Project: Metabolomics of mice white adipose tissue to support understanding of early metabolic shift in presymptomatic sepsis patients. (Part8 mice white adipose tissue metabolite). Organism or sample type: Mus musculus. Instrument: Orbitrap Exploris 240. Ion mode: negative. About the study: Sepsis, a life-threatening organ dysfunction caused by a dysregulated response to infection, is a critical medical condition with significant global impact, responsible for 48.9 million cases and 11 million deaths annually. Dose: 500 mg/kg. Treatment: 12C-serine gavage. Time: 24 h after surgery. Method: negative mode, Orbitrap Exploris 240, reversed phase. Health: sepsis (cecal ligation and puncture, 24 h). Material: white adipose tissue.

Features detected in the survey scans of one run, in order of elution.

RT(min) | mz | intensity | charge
8.46 | 414.851 | 2.7e4 | -
8.47 | 299.234 | 1.0e5 | -
8.47 | 453.787 | 6.9e4 | -
8.47 | 589.762 | 5.9e4 | -
8.47 | 390.872 | 3.8e4 | -
8.47 | 187.098 | 3.0e4 | -
8.47 | 203.074 | 2.9e4 | -
8.47 | 464.163 | 2.6e4 | -
8.48 | 219.950 | 8.2e4 | -
8.48 | 592.836 | 6.7e4 | -
8.48 | 149.004 | 3.8e4 | -
8.48 | 608.735 | 3.4e4 | -
8.48 | 236.920 | 3.2e4 | -
8.48 | 347.841 | 2.7e4 | -
8.49 | 322.879 | 1.4e5 | -
8.49 | 521.774 | 1.2e5 | 1
8.49 | 162.983 | 8.7e4 | -
8.49 | 226.900 | 8.3e4 | -
8.49 | 102.934 | 7.2e4 | -
8.49 | 346.863 | 5.5e4 | -
8.49 | 619.767 | 5.2e4 | -
8.49 | 212.882 | 5.2e4 | -
8.49 | 436.132 | 4.5e4 | -
8.49 | 184.890 | 4.4e4 | -
8.49 | 175.961 | 4.2e4 | -
8.49 | 251.938 | 4.0e4 | -
8.49 | 187.873 | 3.8e4 | -
8.49 | 159.008 | 3.4e4 | -
8.49 | 274.960 | 3.4e4 | -
8.49 | 240.855 | 3.1e4 | -
8.50 | 656.715 | 7.1e4 | -
8.50 | 387.287 | 6.4e4 | -
8.50 | 324.881 | 5.1e4 | -
8.50 | 538.801 | 4.4e4 | -
8.50 | 289.895 | 4.2e4 | -
8.50 | 146.884 | 2.9e4 | -
8.50 | 667.704 | 2.8e4 | -
8.50 | 493.819 | 2.7e4 | -
8.50 | 333.864 | 2.7e4 | -
8.51 | 223.901 | 1.3e5 | -
8.51 | 161.850 | 1.2e5 | -
8.51 | 230.843 | 1.0e5 | -
8.51 | 517.968 | 1.0e5 | -
8.51 | 209.834 | 9.2e4 | -
8.51 | 488.829 | 8.3e4 | -
8.51 | 216.864 | 8.2e4 | -
8.51 | 136.902 | 7.1e4 | -
8.51 | 209.923 | 7.0e4 | -
8.51 | 237.873 | 5.3e4 | -
8.51 | 283.856 | 5.2e4 | -
8.51 | 511.827 | 5.2e4 | -
8.51 | 147.947 | 5.2e4 | -
8.51 | 263.866 | 4.2e4 | -
8.51 | 305.870 | 4.2e4 | -
8.51 | 83.931 | 4.0e4 | -
8.51 | 132.923 | 3.7e4 | -
8.51 | 189.889 | 3.3e4 | -
8.51 | 232.840 | 2.7e4 | -
8.52 | 401.123 | 1.3e5 | -
8.52 | 411.078 | 6.1e4 | -
8.52 | 219.845 | 5.6e4 | -
8.52 | 556.765 | 5.5e4 | -
8.52 | 615.041 | 5.4e4 | -
8.52 | 393.894 | 4.9e4 | -
8.52 | 119.033 | 4.2e4 | -
8.52 | 355.849 | 4.1e4 | -
8.52 | 256.867 | 3.9e4 | -
8.52 | 186.853 | 3.2e4 | -
8.52 | 215.862 | 2.9e4 | -
8.52 | 538.826 | 2.9e4 | -
8.53 | 220.896 | 9.6e4 | -
8.53 | 216.883 | 6.8e4 | -
8.53 | 536.805 | 6.4e4 | -
8.53 | 348.839 | 3.5e4 | -
8.53 | 573.788 | 3.3e4 | -
8.53 | 134.914 | 3.0e4 | -
8.53 | 146.943 | 2.7e4 | -
8.54 | 170.910 | 8.6e4 | -
8.54 | 233.861 | 8.5e4 | -
8.54 | 464.803 | 4.7e4 | -
8.54 | 238.858 | 4.2e4 | -
8.54 | 192.890 | 3.9e4 | -
8.54 | 131.944 | 2.8e4 | -
8.55 | 219.950 | 8.8e4 | -
8.55 | 178.911 | 7.6e4 | -
8.55 | 525.808 | 7.3e4 | -
8.55 | 790.696 | 3.4e4 | -
8.57 | 328.827 | 1.4e5 | -
8.57 | 199.900 | 5.1e4 | -
8.57 | 384.874 | 4.6e4 | -
8.57 | 579.058 | 4.5e4 | -
8.57 | 497.850 | 4.1e4 | -
8.57 | 501.115 | 4.0e4 | -
8.57 | 302.874 | 3.4e4 | -
8.57 | 756.740 | 3.3e4 | -
8.57 | 414.851 | 3.1e4 | -
8.57 | 260.902 | 2.9e4 | -
8.57 | 451.808 | 2.8e4 | -
8.57 | 174.865 | 2.8e4 | -
8.58 | 443.084 | 6.5e4 | -
